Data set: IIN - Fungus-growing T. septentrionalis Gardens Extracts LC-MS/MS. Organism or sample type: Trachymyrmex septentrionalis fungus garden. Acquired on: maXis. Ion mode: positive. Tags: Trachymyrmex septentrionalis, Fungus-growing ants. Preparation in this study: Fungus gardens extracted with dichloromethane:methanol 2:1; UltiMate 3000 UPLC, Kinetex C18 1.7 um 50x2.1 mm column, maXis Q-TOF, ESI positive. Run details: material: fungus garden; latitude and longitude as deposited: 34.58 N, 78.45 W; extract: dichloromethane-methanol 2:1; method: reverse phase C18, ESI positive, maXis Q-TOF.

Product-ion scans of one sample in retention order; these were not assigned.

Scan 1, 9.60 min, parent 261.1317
1. 113.9652[5%]
2. 115.9591[5%]
3. 126.9590[5%]
4. 184.0999[13%]
5. 198.8906[3%]
6. 208.8820[7%]
7. 231.9016[5%]
8. 259.1823[4%]
9. 261.1322[100%]

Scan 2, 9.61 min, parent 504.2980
1. 111.1168[4%]
2. 113.0621[5%]
3. 131.0930[5%]
4. 136.0239[3%]
5. 161.1286[4%]
6. 162.1394[3%]
7. 167.9951[100%]
8. 168.0322[7%]
9. 168.0696[4%]
10. 168.9961[6%]
11. 169.9908[18%]
12. 175.1431[3%]
13. 197.0063[3%]
14. 251.0480[16%]
15. 333.3496[4%]
16. 376.2280[4%]
17. 402.1234[3%]
18. 486.4622[3%]

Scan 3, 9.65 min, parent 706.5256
1. 177.0907[66%]
2. 184.1167[13%]
3. 267.1222[17%]
4. 292.0433[14%]
5. 292.1497[17%]
6. 337.2319[13%]
7. 345.1633[19%]
8. 392.9476[14%]
9. 436.2745[21%]
10. 437.2747[15%]
11. 438.2856[16%]
12. 482.2714[13%]
13. 483.2885[14%]
14. 550.4226[22%]
15. 594.4078[19%]
16. 595.4152[27%]
17. 611.5104[15%]
18. 706.5283[100%]

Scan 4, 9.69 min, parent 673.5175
1. 177.0873[100%]
2. 178.0893[9%]
3. 179.1770[4%]
4. 193.1229[24%]
5. 209.1378[3%]
6. 265.1750[36%]
7. 266.1768[6%]
8. 296.2000[4%]
9. 337.2324[31%]
10. 338.2347[7%]
11. 353.2695[7%]
12. 425.3235[4%]
13. 497.3771[7%]
14. 512.1766[3%]
15. 575.5103[9%]
16. 576.5071[6%]

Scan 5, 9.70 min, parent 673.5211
1. 95.0866[7%]
2. 135.1204[4%]
3. 161.1318[4%]
4. 177.0872[100%]
5. 178.0968[11%]
6. 179.1054[6%]
7. 193.1189[41%]
8. 209.1494[7%]
9. 265.1780[40%]
10. 266.1824[8%]
11. 281.2102[4%]
12. 337.2362[30%]
13. 338.2360[11%]
14. 425.3307[4%]
15. 446.2587[5%]
16. 497.3770[9%]
17. 575.4955[17%]
18. 576.5109[9%]

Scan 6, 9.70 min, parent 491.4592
1. 266.2874[6%]
2. 284.2937[100%]
3. 285.2997[12%]
4. 336.8081[3%]
5. 365.3958[3%]
6. 366.3722[55%]
7. 367.3729[16%]
8. 368.3394[5%]
9. 475.2670[3%]

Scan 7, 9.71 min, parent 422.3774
1. 120.0851[10%]
2. 134.0987[6%]
3. 159.9699[7%]
4. 163.1312[9%]
5. 200.2029[8%]
6. 212.0613[7%]
7. 242.2590[7%]
8. 243.1384[7%]
9. 254.1302[6%]
10. 256.2638[100%]
11. 290.1685[8%]
12. 293.2098[6%]
13. 336.2633[24%]
14. 337.2430[6%]
15. 340.3580[9%]
16. 358.2621[6%]
17. 358.6789[6%]
18. 422.3734[89%]

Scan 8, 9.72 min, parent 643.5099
1. 177.0902[100%]
2. 178.0900[9%]
3. 193.1200[54%]
4. 194.1259[6%]
5. 209.1456[5%]
6. 249.1604[3%]
7. 265.1791[6%]
8. 337.2340[34%]
9. 338.2431[14%]
10. 353.2648[4%]
11. 497.3752[15%]
12. 498.3782[7%]

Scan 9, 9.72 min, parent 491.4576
1. 133.9453[9%]
2. 172.1793[9%]
3. 182.2001[8%]
4. 189.1506[6%]
5. 218.8641[6%]
6. 223.0009[7%]
7. 226.2323[8%]
8. 238.1450[7%]
9. 266.1377[8%]
10. 284.2971[100%]
11. 289.7917[7%]
12. 308.8003[7%]
13. 309.8264[11%]
14. 334.8079[9%]
15. 335.1196[8%]
16. 366.3741[60%]
17. 367.3749[26%]
18. 449.4008[6%]

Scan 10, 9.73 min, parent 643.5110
1. 177.0895[100%]
2. 178.0943[4%]
3. 190.1206[5%]
4. 191.0012[4%]
5. 193.1195[56%]
6. 194.1220[7%]
7. 195.1223[4%]
8. 209.1483[5%]
9. 265.1799[12%]
10. 337.2339[58%]
11. 338.2348[10%]
12. 345.2734[5%]
13. 353.2623[8%]
14. 394.3074[6%]
15. 403.0890[5%]
16. 409.2914[4%]
17. 497.3766[22%]
18. 498.3792[13%]

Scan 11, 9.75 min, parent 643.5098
1. 143.0783[8%]
2. 163.1505[8%]
3. 177.0877[100%]
4. 177.1284[8%]
5. 191.1048[10%]
6. 193.1184[49%]
7. 193.1449[9%]
8. 194.1335[13%]
9. 215.0479[8%]
10. 230.1096[10%]
11. 249.1465[8%]
12. 271.9004[10%]
13. 276.0182[8%]
14. 337.2316[38%]
15. 338.2247[9%]
16. 532.2234[9%]
17. 537.3740[11%]
18. 641.4302[15%]

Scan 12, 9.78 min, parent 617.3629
1. 219.1750[100%]
2. 220.1752[7%]
3. 289.1203[13%]
4. 291.1255[8%]
5. 301.0514[7%]
6. 309.1157[6%]
7. 317.0838[12%]
8. 333.1156[21%]
9. 336.1400[5%]
10. 351.1242[14%]
11. 352.1295[6%]
12. 415.9681[8%]
13. 473.1841[6%]
14. 489.2976[6%]
15. 540.0018[12%]
16. 558.0215[7%]
17. 577.1891[6%]
18. 595.2091[10%]
